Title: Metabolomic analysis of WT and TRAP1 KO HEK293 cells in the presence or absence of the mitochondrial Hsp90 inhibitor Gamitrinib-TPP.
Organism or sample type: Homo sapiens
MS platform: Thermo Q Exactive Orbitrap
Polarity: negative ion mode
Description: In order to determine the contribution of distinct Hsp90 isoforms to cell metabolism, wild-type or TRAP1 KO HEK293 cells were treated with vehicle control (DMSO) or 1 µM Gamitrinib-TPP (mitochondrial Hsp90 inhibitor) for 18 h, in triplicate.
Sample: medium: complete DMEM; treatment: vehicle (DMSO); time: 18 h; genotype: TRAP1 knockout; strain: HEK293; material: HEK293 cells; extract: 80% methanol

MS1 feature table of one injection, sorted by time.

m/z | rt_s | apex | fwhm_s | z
100.041 | 619 | 4.3e4 | 11 | -
375.087 | 619 | 4.2e4 | 8 | -
380.117 | 619 | 4.1e4 | 8 | -
114.936 | 619 | 3.8e4 | 17 | -
218.006 | 619 | 3.7e4 | 17 | -
239.023 | 619 | 3.7e4 | 10 | -
155.059 | 621 | 1.9e5 | 14 | -
170.997 | 621 | 1.6e5 | 69 | -
216.028 | 621 | 1.4e5 | 14 | -
118.058 | 621 | 1.2e5 | 14 | -
222.036 | 621 | 6.6e4 | 16 | -
293.016 | 621 | 6.3e4 | 10 | -
118.016 | 621 | 5.5e4 | 11 | -
159.030 | 621 | 5.3e4 | 19 | -
118.041 | 621 | 5.1e4 | 16 | -
275.065 | 621 | 4.9e4 | 8 | -
376.091 | 621 | 4.4e4 | 13 | -
358.043 | 621 | 3.3e4 | 7 | -
179.066 | 622 | 1.3e5 | 30 | -
118.085 | 622 | 1.2e5 | 14 | -
186.038 | 622 | 8.4e4 | 10 | -
276.040 | 622 | 8.1e4 | 18 | -
118.058 | 622 | 8.0e4 | 10 | -
221.025 | 622 | 7.7e4 | 51 | -
232.065 | 622 | 7.4e4 | 33 | -
435.108 | 622 | 7.0e4 | 13 | -
172.098 | 622 | 6.0e4 | 12 | -
326.091 | 622 | 5.6e4 | 12 | -
107.035 | 622 | 5.2e4 | 11 | -
184.028 | 622 | 4.6e4 | 11 | -
110.072 | 622 | 4.3e4 | 10 | -
178.072 | 622 | 4.2e4 | 11 | -
389.117 | 622 | 4.2e4 | 5 | -
173.046 | 622 | 4.1e4 | 18 | -
369.079 | 622 | 3.3e4 | 8 | -
176.010 | 623 | 2.4e5 | 17 | -
341.094 | 623 | 1.6e5 | 11 | -
176.044 | 623 | 7.8e4 | 12 | -
423.097 | 623 | 6.7e4 | 7 | -
281.073 | 623 | 5.4e4 | 6 | -
239.040 | 623 | 4.8e4 | 7 | -
120.032 | 623 | 3.9e4 | 17 | -
118.065 | 623 | 2.3e4 | 12 | -
128.010 | 624 | 1.6e5 | 111 | -
331.114 | 624 | 1.1e5 | 12 | -
364.060 | 624 | 1.0e5 | 11 | -
305.023 | 624 | 7.1e4 | 8 | -
304.039 | 624 | 6.8e4 | 10 | -
377.105 | 624 | 4.9e4 | 8 | -
298.031 | 624 | 4.8e4 | 8 | -
238.994 | 624 | 4.6e4 | 5 | -
103.004 | 624 | 3.9e4 | 19 | -
156.001 | 625 | 2.8e5 | 84 | -
136.991 | 625 | 2.0e5 | 85 | -
249.053 | 625 | 1.5e5 | 7 | -
154.069 | 625 | 8.4e4 | 18 | -
157.006 | 625 | 7.9e4 | 20 | -
294.013 | 625 | 7.2e4 | 12 | -
318.068 | 625 | 6.7e4 | 8 | -
258.047 | 625 | 6.1e4 | 11 | -
178.973 | 625 | 5.7e4 | 11 | -
191.056 | 625 | 5.6e4 | 23 | -
131.986 | 625 | 3.6e4 | 14 | -
342.074 | 625 | 3.6e4 | 5 | -
149.061 | 625 | 3.2e4 | 16 | -
157.014 | 625 | 2.8e4 | 11 | -
94.981 | 627 | 2.9e5 | 70 | -
265.048 | 627 | 2.4e5 | 6 | -
182.032 | 627 | 2.2e5 | 10 | -
328.027 | 627 | 1.3e5 | 10 | -
285.064 | 627 | 1.1e5 | 7 | -
272.019 | 627 | 7.7e4 | 5 | -
166.014 | 627 | 6.7e4 | 16 | -
184.061 | 627 | 6.5e4 | 18 | -
277.059 | 627 | 6.3e4 | 6 | -
189.077 | 627 | 5.7e4 | 22 | -
369.994 | 627 | 5.2e4 | 6 | -
331.056 | 627 | 4.7e4 | 5 | -
214.039 | 627 | 4.5e4 | 12 | -
309.132 | 627 | 3.8e4 | 7 | -
181.009 | 627 | 3.7e4 | 8 | -
238.010 | 627 | 3.6e4 | 12 | -
137.941 | 627 | 2.9e4 | 8 | -
111.031 | 627 | 2.9e4 | 8 | -
301.059 | 628 | 2.5e5 | 7 | -
156.998 | 628 | 1.9e5 | 76 | -
281.978 | 628 | 1.5e5 | 6 | -
174.955 | 628 | 1.4e5 | 10 | -
235.954 | 628 | 1.2e5 | 7 | -
288.014 | 628 | 1.1e5 | 5 | -
168.024 | 628 | 9.5e4 | 16 | -
239.014 | 628 | 5.5e4 | 5 | -
217.108 | 628 | 3.8e4 | 14 | -
248.973 | 628 | 3.5e4 | 14 | -
194.989 | 628 | 3.4e4 | 32 | -
174.992 | 628 | 3.2e4 | 8 | -
117.075 | 628 | 2.5e4 | 5 | -
144.041 | 628 | 2.4e4 | 61 | -
255.009 | 629 | 2.7e5 | 6 | -
165.971 | 629 | 1.6e5 | 7 | -
194.906 | 629 | 1.2e5 | 10 | -
375.950 | 629 | 1.1e5 | 6 | -
89.007 | 629 | 4.4e4 | 33 | -
221.985 | 629 | 4.0e4 | 7 | -
284.268 | 629 | 3.8e4 | 13 | -
292.036 | 630 | 2.6e5 | 6 | -
212.021 | 630 | 1.3e5 | 13 | -
293.010 | 630 | 8.1e4 | 6 | -
208.985 | 630 | 8.0e4 | 5 | -
299.969 | 630 | 5.6e4 | 5 | -
197.097 | 630 | 4.8e4 | 88 | -
244.983 | 630 | 4.4e4 | 13 | -
155.009 | 630 | 3.9e4 | 16 | -
94.030 | 630 | 3.9e4 | 10 | -
325.184 | 630 | 3.4e4 | 18 | -
113.061 | 630 | 3.2e4 | 13 | -
215.044 | 631 | 2.1e5 | 13 | -
215.047 | 631 | 7.3e4 | 9 | -
298.972 | 631 | 6.2e4 | 7 | -
401.130 | 631 | 6.0e4 | 10 | -
427.100 | 631 | 4.9e4 | 5 | -
402.006 | 631 | 4.7e4 | 6 | -
312.968 | 631 | 4.5e4 | 5 | -
217.041 | 631 | 4.4e4 | 11 | -
187.061 | 631 | 3.9e4 | 15 | -
169.062 | 631 | 2.7e4 | 11 | -
133.992 | 631 | 2.6e4 | 9 | -
171.041 | 631 | 2.6e4 | 11 | -
328.963 | 633 | 2.9e5 | 19 | -
279.077 | 633 | 2.3e5 | 8 | -
239.925 | 633 | 2.2e5 | 20 | -
286.978 | 633 | 2.0e5 | 18 | -
521.034 | 633 | 1.7e5 | 14 | -
241.922 | 633 | 1.3e5 | 11 | -
330.959 | 633 | 1.2e5 | 13 | -
499.052 | 633 | 1.1e5 | 6 | -
396.019 | 633 | 8.3e4 | 6 | -
646.054 | 633 | 6.8e4 | 7 | -
433.974 | 633 | 6.4e4 | 19 | -
233.103 | 633 | 6.2e4 | 11 | -
477.956 | 633 | 6.1e4 | 6 | -
214.951 | 633 | 5.5e4 | 10 | -
344.937 | 633 | 5.4e4 | 5 | -
273.008 | 633 | 4.5e4 | 17 | -
215.050 | 633 | 4.1e4 | 11 | -
491.934 | 633 | 4.0e4 | 5 | -
152.035 | 633 | 3.6e4 | 17 | -
233.155 | 633 | 2.9e4 | 19 | -
466.124 | 634 | 3.2e5 | 7 | 1
273.000 | 634 | 2.6e5 | 19 | -
124.002 | 634 | 2.4e5 | 14 | -
215.024 | 634 | 2.2e5 | 13 | -
165.019 | 634 | 1.8e5 | 16 | -
375.108 | 634 | 1.7e5 | 6 | -
131.957 | 634 | 1.6e5 | 5 | -
219.034 | 634 | 1.3e5 | 11 | -
161.057 | 634 | 8.8e4 | 17 | -
668.036 | 634 | 7.3e4 | 14 | -
341.109 | 634 | 5.9e4 | 10 | -
199.937 | 634 | 5.7e4 | 5 | -
771.075 | 634 | 4.1e4 | 6 | -
419.997 | 634 | 3.8e4 | 13 | -
231.088 | 634 | 3.2e4 | 22 | -
215.022 | 635 | 2.4e5 | 26 | -
321.003 | 635 | 1.8e5 | 8 | -
197.940 | 635 | 1.6e5 | 22 | -
406.902 | 635 | 1.5e5 | 10 | -
216.088 | 635 | 1.3e5 | 10 | -
110.008 | 635 | 1.2e5 | 8 | -
194.049 | 635 | 8.8e4 | 13 | -
305.064 | 635 | 6.1e4 | 6 | -
320.007 | 635 | 6.0e4 | 8 | -
128.933 | 635 | 5.9e4 | 19 | -
97.973 | 635 | 5.6e4 | 5 | -
123.997 | 635 | 5.5e4 | 9 | -
192.036 | 635 | 5.2e4 | 12 | -
185.959 | 635 | 4.6e4 | 12 | -
208.923 | 635 | 3.3e4 | 5 | -
287.912 | 636 | 2.1e5 | 8 | -
190.039 | 636 | 2.0e5 | 12 | -
134.943 | 636 | 1.8e5 | 9 | -
347.075 | 636 | 1.3e5 | 11 | -
380.085 | 636 | 9.5e4 | 12 | -
217.083 | 636 | 7.0e4 | 6 | -
338.063 | 636 | 6.0e4 | 8 | -
245.114 | 636 | 5.5e4 | 7 | -
170.833 | 636 | 5.1e4 | 7 | -
185.082 | 636 | 4.9e4 | 20 | -
128.072 | 636 | 4.8e4 | 11 | -
125.004 | 637 | 3.1e5 | 15 | -
130.889 | 637 | 2.9e5 | 9 | -
128.892 | 637 | 2.6e5 | 12 | -
159.984 | 637 | 2.3e5 | 14 | -
144.870 | 637 | 1.7e5 | 26 | -
346.891 | 637 | 1.4e5 | 11 | -
132.886 | 637 | 1.3e5 | 14 | -
337.898 | 637 | 1.2e5 | 5 | -
354.067 | 637 | 8.4e4 | 11 | -
268.902 | 637 | 6.6e4 | 12 | -
109.016 | 637 | 6.2e4 | 14 | -
